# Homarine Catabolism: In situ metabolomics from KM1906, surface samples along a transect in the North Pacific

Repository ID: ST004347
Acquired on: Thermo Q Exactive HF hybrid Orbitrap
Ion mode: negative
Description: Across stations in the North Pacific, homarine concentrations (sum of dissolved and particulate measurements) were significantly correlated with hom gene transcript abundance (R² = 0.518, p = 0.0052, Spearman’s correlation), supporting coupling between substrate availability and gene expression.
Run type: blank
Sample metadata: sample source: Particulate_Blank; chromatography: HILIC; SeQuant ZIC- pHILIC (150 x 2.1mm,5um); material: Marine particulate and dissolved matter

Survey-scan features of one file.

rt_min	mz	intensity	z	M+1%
6.05	61.987	3.2e6	-	-
6.06	96.976	8.2e5	-	-
6.12	87.044	3.8e5	-	-
6.19	208.934	5.1e5	-	-
6.20	61.987	3.4e6	-	-
6.25	106.040	1.6e6	-	-
6.25	107.035	3.5e5	-	-
6.26	80.964	5.7e5	-	-
6.28	211.912	3.2e5	-	-
6.32	95.979	1.2e6	-	-
6.42	61.987	3.4e6	-	-
6.46	96.976	7.9e5	-	-
6.60	106.040	7.6e5	-	-
6.60	83.024	5.1e5	-	-
6.62	194.906	8.3e5	-	-
6.63	213.074	4.9e5	-	-
6.69	74.993	4.5e5	-	-
6.74	96.976	8.4e5	-	-
6.74	232.925	5.5e5	-	-
6.77	126.997	4.6e5	-	-
6.79	61.987	3.4e6	-	-
6.79	74.993	5.8e5	-	-
6.80	106.040	1.6e6	-	-
6.80	83.024	5.5e5	-	-
6.80	107.035	3.3e5	-	-
6.86	135.944	5.1e5	-	-
6.89	95.979	1.2e6	-	-
6.91	61.987	3.4e6	-	-
6.91	106.040	2.5e6	1	6
6.91	83.024	7.5e5	-	-
6.91	109.040	5.1e5	-	-
6.91	107.035	5.1e5	-	-
6.91	91.029	4.0e5	-	-
6.91	132.056	3.2e5	-	-
6.92	116.928	8.1e5	-	-
6.94	154.947	1.3e6	-	-
6.95	172.957	3.2e6	-	-
6.95	128.034	4.0e5	-	-
6.95	173.957	3.7e5	-	-
6.98	80.964	7.0e5	-	-
7.12	61.017	3.5e5	-	-
7.13	83.024	5.2e5	-	-
7.15	106.040	1.2e6	-	-
7.24	109.040	3.9e5	-	-
7.25	96.976	8.8e5	-	-
7.34	106.040	1.6e6	-	-
7.34	83.024	5.2e5	-	-
7.34	107.035	3.3e5	-	-
7.36	95.979	1.2e6	-	-
7.36	74.993	9.1e5	-	-
7.40	61.987	1.8e6	-	-
7.43	304.680	3.3e5	-	-
7.45	252.884	3.1e6	-	-
7.46	61.017	4.4e5	-	-
7.46	180.842	4.2e5	-	-
7.46	255.882	3.3e5	-	-
7.49	80.916	2.1e7	-	-
7.49	78.918	1.8e7	-	-
7.49	254.882	3.1e6	-	-
7.49	142.916	1.8e6	-	-
7.49	61.987	1.7e6	-	-
7.51	178.844	4.7e5	-	-
7.51	253.884	3.4e5	-	-
7.52	140.918	1.6e6	-	-
7.52	180.827	4.0e5	-	-
7.55	95.979	1.1e6	-	-
7.58	106.040	2.0e6	-	-
7.58	83.024	8.5e5	-	-
7.58	96.976	8.1e5	-	-
7.58	182.824	7.3e5	-	-
7.58	107.035	5.7e5	-	-
7.58	109.040	3.7e5	-	-
7.62	184.822	3.7e5	-	-
7.65	74.993	1.1e6	-	-
7.66	95.979	1.3e6	-	-
7.71	61.987	1.8e6	-	-
7.74	332.860	1.2e6	1	17
7.80	74.993	1.3e6	-	-
7.81	95.979	1.2e6	-	-
7.81	330.862	1.2e6	-	-
7.88	61.987	2.2e6	-	-
7.96	61.017	5.1e5	-	-
7.96	211.911	3.3e5	-	-
7.97	74.993	1.3e6	-	-
7.97	96.976	8.3e5	-	-
7.97	134.960	4.0e5	-	-
7.99	90.970	5.6e5	-	-
8.00	106.040	2.8e6	1	4
8.00	107.035	6.4e5	-	-
8.00	132.056	4.6e5	-	-
8.00	109.040	4.1e5	-	-
8.00	145.051	3.6e5	-	-
8.00	120.056	3.2e5	-	-
8.02	83.024	6.6e5	-	-
8.06	61.987	2.5e6	-	-
8.06	172.957	2.0e6	-	-
8.06	154.947	8.0e5	-	-
8.11	61.987	2.3e6	-	-
8.16	132.056	3.2e5	-	-
8.17	74.993	1.4e6	-	-
8.23	194.905	8.5e5	-	-
8.35	61.017	3.5e5	-	-
8.37	96.969	9.6e5	-	-
8.37	96.959	3.6e5	-	-
8.38	96.976	6.3e5	-	-
8.41	170.833	4.3e5	-	-
8.46	214.080	3.5e5	-	-
8.48	153.039	1.5e6	1	5
8.48	288.909	8.7e5	-	-
8.49	210.931	3.0e6	-	-
8.51	61.987	1.4e6	-	-
8.51	209.934	7.6e5	-	-
8.55	107.035	3.4e5	-	-
8.57	106.040	1.5e6	-	-
8.57	96.976	5.7e5	-	-
8.58	92.927	9.8e5	-	-
8.58	131.889	9.3e5	-	-
8.60	95.979	8.1e5	-	-
8.61	134.894	2.6e6	-	-
8.61	61.987	1.2e6	-	-
8.63	136.891	8.9e5	-	-
8.63	211.931	3.8e5	-	-
8.64	95.979	7.6e5	-	-
8.66	232.901	5.8e5	-	-
8.66	135.894	3.4e5	-	-
8.67	208.934	7.5e6	-	-
8.67	155.910	2.5e6	1	13
8.67	286.912	1.7e6	-	-
8.67	230.904	1.1e6	-	-
8.69	92.927	1.1e6	-	-
8.72	98.966	9.3e5	-	-
8.73	74.993	7.2e5	-	-
8.78	159.905	5.2e5	-	-
8.80	129.892	1.7e6	-	-
8.81	95.979	7.6e5	-	-
8.83	92.927	1.4e6	-	-
8.83	98.966	1.1e6	-	-
8.84	187.097	6.7e5	1	12
8.84	336.899	4.9e5	-	-
8.89	314.906	6.7e5	-	-
8.89	313.909	4.0e5	-	-
8.92	106.040	1.8e6	-	-
8.92	107.035	4.6e5	-	-
8.96	106.040	1.5e6	-	-
8.96	83.024	4.5e5	-	-
9.02	329.923	6.0e5	-	-
9.04	330.919	2.3e6	1	25
9.04	312.909	1.5e6	-	-
9.04	311.912	4.1e5	-	-
9.04	276.932	4.0e5	-	-
9.11	72.942	3.5e5	-	-
9.13	96.969	2.9e6	-	-
9.13	146.866	6.5e5	-	-
9.14	198.954	3.8e5	-	-
9.19	92.927	1.7e6	-	-
9.19	144.869	6.2e5	-	-
9.21	94.924	1.3e6	-	-
9.21	110.925	1.1e6	1	13
9.21	246.057	5.2e5	-	-
9.21	70.945	4.2e5	-	-
9.22	98.966	1.4e6	-	-
9.22	258.921	9.0e5	-	-
9.24	106.040	2.2e6	1	6
9.24	61.987	1.1e6	-	-
9.28	130.888	1.8e7	1	11
9.28	128.891	1.6e7	1	11
9.28	134.883	1.4e6	1	6
9.30	230.904	1.3e6	-	-
9.30	232.901	7.8e5	-	-
9.30	92.959	5.2e5	-	-
9.31	96.976	5.0e5	-	-
9.33	61.987	1.4e6	-	-
9.34	170.832	4.1e5	-	-
9.34	168.836	3.2e5	-	-
9.37	61.017	4.8e5	-	-
9.37	211.912	3.6e5	-	-
9.37	109.040	3.2e5	-	-
9.39	80.964	5.5e5	-	-
9.39	76.990	3.8e5	-	-
9.40	96.976	7.4e5	-	-
9.42	61.987	2.4e6	-	-
9.43	166.054	1.2e6	-	-
9.43	90.970	1.0e6	-	-
9.43	80.964	6.4e5	-	-
9.43	214.080	4.5e5	1	14
9.46	109.040	4.7e5	-	-
9.48	83.024	5.5e5	-	-
9.50	116.927	1.1e6	-	-
9.53	90.970	1.0e6	-	-
9.53	107.035	4.4e5	-	-
9.56	106.040	1.4e6	1	5
9.63	116.927	1.4e6	-	-
9.63	90.970	1.1e6	-	-
9.65	61.987	2.5e6	-	-
9.69	74.993	2.5e6	-	-
9.71	96.976	7.3e5	-	-
9.71	272.884	3.4e5	-	-
9.77	107.035	5.0e5	-	-
9.89	95.975	3.3e5	-	-
9.92	95.979	1.2e6	-	-
